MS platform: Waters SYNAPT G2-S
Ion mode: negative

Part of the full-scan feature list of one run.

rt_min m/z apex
2.60 351.132 2.7e5
2.60 164.072 2.6e5
2.60 147.045 5.6e4
2.60 538.192 4.1e4
2.60 725.252 3.1e4
2.60 912.311 1.6e4
2.60 532.175 1.1e4
2.60 103.055 1.0e4
2.73 572.113 7.6e3
3.01 595.141 9.0e3
3.07 218.103 3.0e4
3.07 286.090 1.0e4
3.08 382.100 1.5e4
3.12 432.173 2.8e4
3.16 372.224 1.3e4
3.16 489.231 1.0e4
3.20 589.256 1.1e4
3.20 172.991 1.0e4
3.61 271.070 2.2e4
3.65 203.083 2.7e5
3.65 429.153 1.4e5
3.65 655.224 2.6e4
3.65 116.051 1.3e4
3.65 225.064 1.2e4
3.65 881.294 1.2e4
3.65 159.093 8.8e3
3.65 142.066 7.7e3
3.71 212.002 1.3e4
3.78 373.172 1.7e4
3.83 657.319 2.2e4
3.88 281.112 2.8e4
3.88 259.130 1.9e4
3.88 128.036 9.7e3
3.91 220.065 8.4e3
3.93 469.241 7.9e3
4.10 358.054 9.0e3
4.20 178.051 3.6e4
4.20 305.070 2.1e4
4.20 188.093 1.6e4
4.20 379.090 1.1e4
4.63 681.283 4.7e4
4.68 599.303 1.2e4
4.71 600.300 7.8e3
4.76 671.334 1.1e4
4.76 387.224 8.2e3
4.79 769.418 2.8e4
4.84 285.170 6.2e4
4.84 353.158 1.3e4
4.86 536.205 9.1e3
4.90 568.308 2.9e4
4.90 501.267 2.2e4
4.95 348.087 9.4e3
5.06 616.328 8.4e3
5.08 543.277 7.8e3
5.13 686.345 1.8e4
5.18 529.261 1.3e4
5.19 287.186 9.1e3
5.26 243.124 1.8e4
5.36 556.381 1.1e4
5.38 184.098 7.7e3
5.43 202.109 7.9e4
5.43 427.205 1.0e4
5.43 270.096 1.0e4
5.48 531.277 1.4e4
5.48 488.271 1.2e4
5.52 397.208 8.5e3
5.56 172.098 2.8e4
5.56 367.184 9.8e3
5.59 333.007 8.7e3
5.68 447.092 9.4e3
5.71 236.093 3.6e4
5.72 528.262 1.1e4
5.74 501.266 1.8e4
5.79 598.319 2.5e4
5.79 401.239 1.8e4
5.81 512.268 1.2e4
5.81 545.292 1.1e4
5.84 521.235 1.4e4
5.92 794.366 9.1e3
5.96 530.278 6.9e4
5.96 427.255 8.1e3
5.98 387.202 3.1e4
5.98 683.371 8.1e3
6.01 500.268 2.2e5
6.01 568.255 1.2e4
6.01 599.314 1.0e4
6.01 351.017 8.6e3
6.03 514.283 5.4e4
6.03 754.408 2.9e4
6.09 337.038 1.5e5
6.09 321.043 1.2e5
6.09 417.118 2.5e4
6.11 676.335 5.8e4
6.11 204.067 1.8e4
6.11 160.077 8.4e3
6.12 349.002 1.8e4
6.12 683.444 1.0e4
6.16 351.054 1.6e4
6.16 671.371 8.7e3
6.18 874.424 4.2e4
